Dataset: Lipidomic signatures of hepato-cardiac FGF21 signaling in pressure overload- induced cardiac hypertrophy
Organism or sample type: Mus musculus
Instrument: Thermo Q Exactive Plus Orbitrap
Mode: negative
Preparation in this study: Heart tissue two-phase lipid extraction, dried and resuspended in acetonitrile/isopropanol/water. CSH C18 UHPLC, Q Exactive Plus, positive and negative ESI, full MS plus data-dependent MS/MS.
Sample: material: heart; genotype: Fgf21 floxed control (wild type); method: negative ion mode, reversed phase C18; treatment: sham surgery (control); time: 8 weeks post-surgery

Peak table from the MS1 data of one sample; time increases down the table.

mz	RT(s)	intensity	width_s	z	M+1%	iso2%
174.0761	1140	2.2e5	9	-	-	-
281.1624	1140	2.1e5	6	-	-	-
206.9720	1140	2.1e5	4	-	-	-
158.9107	1140	1.9e5	3	-	-	-
188.0919	1140	1.9e5	8	-	-	-
160.9103	1140	1.9e5	4	-	-	-
213.1239	1140	1.6e5	7	-	-	-
265.1198	1140	1.4e5	8	-	-	-
200.1033	1140	1.3e5	8	-	-	-
241.1193	1140	1.3e5	9	-	-	-
206.1292	1140	1.2e5	9	-	-	-
172.0605	1140	9.0e4	8	-	-	-
209.0036	1140	8.8e4	37	-	-	-
215.1032	1140	8.3e4	28	-	-	-
195.0066	1140	7.9e4	26	-	-	-
216.0872	1140	7.8e4	9	-	-	-
169.8742	1140	7.1e4	3	-	-	-
214.1191	1140	7.0e4	7	-	-	-
230.1144	1140	6.5e4	9	-	-	-
249.9782	1140	6.4e4	7	-	-	-
197.0924	1140	6.3e4	10	-	-	-
235.1086	1141	1.8e5	26	-	-	-
295.1780	1141	1.0e5	7	-	-	-
226.1193	1141	9.2e4	11	-	-	-
239.1400	1141	7.0e4	7	-	-	-
859.5891	1141	2.2e5	13	1	64	15
199.1081	1141	1.5e5	7	-	-	-
182.0926	1141	1.3e5	7	-	-	-
237.1243	1141	9.0e4	12	-	-	-
264.1357	1141	8.8e4	10	-	-	-
211.1082	1141	8.6e4	9	-	-	-
250.1198	1141	7.7e4	6	-	-	-
246.1248	1141	7.7e4	10	-	-	-
253.1559	1141	7.1e4	6	-	-	-
239.1036	1141	6.3e4	15	-	-	-
227.1398	1142	1.7e5	7	-	-	-
248.9606	1142	1.5e5	5	-	-	-
251.1402	1142	1.5e5	9	-	-	-
247.1088	1142	1.4e5	15	-	-	-
267.1354	1142	1.3e5	8	-	-	-
280.1671	1142	1.1e5	6	-	-	-
223.1084	1142	1.1e5	8	-	-	-
249.1245	1142	1.1e5	10	-	-	-
225.0877	1142	9.8e4	10	-	-	-
224.1037	1142	9.2e4	9	-	-	-
238.1196	1142	8.5e4	9	-	-	-
316.9485	1142	8.3e4	4	-	-	-
220.1087	1142	8.0e4	26	-	-	-
395.2460	1142	7.9e4	7	-	-	-
240.1353	1142	7.6e4	10	-	-	-
240.0989	1142	6.8e4	7	-	-	-
201.1238	1142	6.7e4	5	-	-	-
183.1130	1142	6.7e4	10	-	-	-
209.0925	1143	1.3e5	13	-	-	-
242.1146	1143	1.0e5	8	-	-	-
207.1132	1143	9.7e4	18	-	-	-
188.9972	1143	9.6e4	32	-	-	-
234.1246	1143	8.1e4	9	-	-	-
296.1257	1143	7.1e4	10	-	-	-
175.0503	1143	6.9e4	15	-	-	-
184.1082	1143	6.2e4	14	-	-	-
283.1304	1143	6.0e4	10	-	-	-
159.9745	1144	2.9e5	7	-	-	-
158.8920	1144	2.8e5	5	-	-	-
159.8837	1145	3.6e5	5	-	-	-
222.8777	1145	3.5e5	3	-	-	-
238.9320	1145	1.1e5	16	-	-	-
368.9996	1145	1.0e5	24	-	-	-
234.9292	1146	1.8e5	14	-	-	-
160.9727	1146	7.8e4	17	-	-	-
236.9300	1147	2.7e5	15	-	-	-
233.9303	1147	1.8e5	14	-	-	-
156.9798	1147	1.3e5	22	-	-	-
235.9305	1147	1.1e5	16	-	-	-
177.8879	1147	9.4e4	26	-	-	-
160.8850	1148	3.2e5	22	-	-	-
230.9313	1148	1.8e5	14	-	-	-
232.9295	1148	9.5e4	15	-	-	-
397.8893	1148	8.3e4	14	-	-	-
216.8789	1149	3.0e5	6	-	-	-
159.9776	1149	8.5e4	22	-	-	-
224.8797	1150	2.1e5	8	-	-	-
222.8402	1151	1.1e5	20	-	-	-
381.9447	1151	6.7e4	11	-	-	-
221.9858	1151	6.3e4	16	-	-	-
216.8789	1152	2.9e5	4	-	-	-
218.8773	1153	2.0e5	10	-	-	-
356.9149	1153	9.0e4	17	-	-	-
219.8780	1154	3.2e5	15	-	-	-
340.9407	1154	1.5e5	18	-	-	-
312.8866	1154	7.5e4	17	-	-	-
176.9122	1154	6.4e4	31	-	-	-
224.8797	1156	2.2e5	13	-	-	-
218.8772	1156	1.9e5	29	-	-	-
185.9102	1158	7.8e4	27	-	-	-
183.8551	1158	7.6e4	12	-	-	-
243.9529	1159	1.6e5	42	-	-	-
219.8780	1161	3.4e5	8	-	-	-
216.8789	1161	3.1e5	4	-	-	-
216.8531	1161	2.2e5	18	-	-	-
